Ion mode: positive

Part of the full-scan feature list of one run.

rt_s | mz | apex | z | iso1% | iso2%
20 | 388.861 | 3.5e3 | - | - | -
20 | 527.094 | 3.0e3 | - | - | -
20 | 630.794 | 1.6e4 | - | - | -
20 | 402.983 | 1.6e4 | - | - | -
20 | 124.923 | 1.4e4 | - | - | -
20 | 306.988 | 1.2e4 | - | - | -
20 | 662.743 | 1.1e4 | - | - | -
20 | 730.727 | 1.0e4 | - | - | -
20 | 444.798 | 9.7e3 | - | - | -
20 | 594.749 | 8.6e3 | - | - | -
20 | 528.764 | 8.1e3 | - | - | -
20 | 319.021 | 7.1e3 | - | - | -
20 | 511.800 | 4.0e3 | - | - | -
20 | 106.951 | 3.9e3 | - | - | -
20 | 196.051 | 8.0e3 | - | - | -
20 | 197.102 | 6.7e3 | - | - | -
20 | 371.033 | 5.0e3 | - | - | -
20 | 179.092 | 4.0e3 | - | - | -
21 | 196.879 | 1.6e4 | - | - | -
21 | 244.014 | 1.4e4 | - | - | -
21 | 217.940 | 6.5e3 | - | - | -
21 | 180.904 | 4.9e3 | - | - | -
21 | 399.146 | 1.1e4 | - | - | -
21 | 169.986 | 1.4e4 | - | - | -
21 | 479.961 | 1.3e4 | - | - | -
21 | 353.054 | 1.3e4 | 1 | 10 | -
21 | 374.101 | 1.3e4 | - | - | -
21 | 514.342 | 1.3e4 | - | - | -
21 | 280.095 | 1.1e4 | - | - | -
21 | 194.141 | 1.0e4 | - | - | -
21 | 658.910 | 1.0e4 | - | - | -
21 | 350.931 | 9.9e3 | - | - | -
21 | 532.004 | 9.0e3 | - | - | -
21 | 336.951 | 8.9e3 | - | - | -
21 | 642.932 | 8.8e3 | - | - | -
21 | 189.136 | 7.5e3 | - | - | -
21 | 290.149 | 6.9e3 | - | - | -
21 | 513.905 | 6.2e3 | - | - | -
21 | 497.932 | 5.7e3 | - | - | -
21 | 170.094 | 5.6e3 | - | - | -
